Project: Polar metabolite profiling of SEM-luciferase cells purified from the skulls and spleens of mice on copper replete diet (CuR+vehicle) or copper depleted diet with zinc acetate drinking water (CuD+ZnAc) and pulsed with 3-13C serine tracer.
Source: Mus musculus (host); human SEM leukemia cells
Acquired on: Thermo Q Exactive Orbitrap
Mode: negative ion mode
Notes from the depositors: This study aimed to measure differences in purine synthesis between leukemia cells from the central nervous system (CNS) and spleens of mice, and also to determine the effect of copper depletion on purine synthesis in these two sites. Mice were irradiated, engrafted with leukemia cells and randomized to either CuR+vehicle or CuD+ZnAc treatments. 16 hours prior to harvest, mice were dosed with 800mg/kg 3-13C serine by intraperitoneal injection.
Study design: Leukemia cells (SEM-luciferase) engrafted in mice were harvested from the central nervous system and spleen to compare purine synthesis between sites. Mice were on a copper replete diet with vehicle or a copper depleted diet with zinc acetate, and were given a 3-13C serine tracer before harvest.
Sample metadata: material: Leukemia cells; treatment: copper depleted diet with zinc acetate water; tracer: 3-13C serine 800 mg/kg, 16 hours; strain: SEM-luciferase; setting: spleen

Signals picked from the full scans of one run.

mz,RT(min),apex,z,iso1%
279.993,2.26,9.8e5,-,-
125.988,2.26,5.9e5,-,-
461.042,2.26,3.9e5,-,-
336.997,2.26,2.9e5,-,-
503.983,2.28,2.8e6,-,-
197.013,2.28,2.5e6,-,-
165.067,2.28,1.4e6,-,-
199.010,2.28,9.2e5,-,-
423.967,2.28,7.0e5,-,-
429.024,2.28,6.7e5,-,-
107.062,2.28,5.7e5,-,-
623.983,2.28,5.0e5,-,-
197.082,2.28,4.3e5,-,-
165.020,2.28,3.1e5,-,-
169.099,2.28,1.9e5,-,-
277.029,2.29,1.9e6,-,-
149.036,2.29,1.0e6,-,-
237.052,2.29,9.6e5,-,-
452.970,2.29,3.4e5,-,-
98.967,2.29,2.7e5,-,-
192.013,2.31,3.2e6,-,-
171.068,2.31,2.6e6,-,-
163.063,2.31,2.0e6,-,-
258.986,2.31,1.8e6,-,-
134.036,2.31,1.7e6,-,-
109.041,2.31,1.5e6,-,-
130.041,2.31,1.2e6,-,-
187.062,2.31,8.2e5,-,-
185.082,2.31,7.5e5,-,-
105.046,2.31,6.1e5,-,-
124.052,2.31,5.9e5,-,-
133.041,2.31,5.8e5,-,-
346.982,2.31,4.6e5,-,-
123.057,2.31,3.6e5,-,-
213.078,2.31,3.6e5,-,-
112.988,2.31,2.9e5,-,-
861.555,2.31,2.3e5,-,-
182.038,2.33,5.2e5,-,-
259.034,2.33,4.9e5,-,-
179.072,2.33,3.5e5,-,-
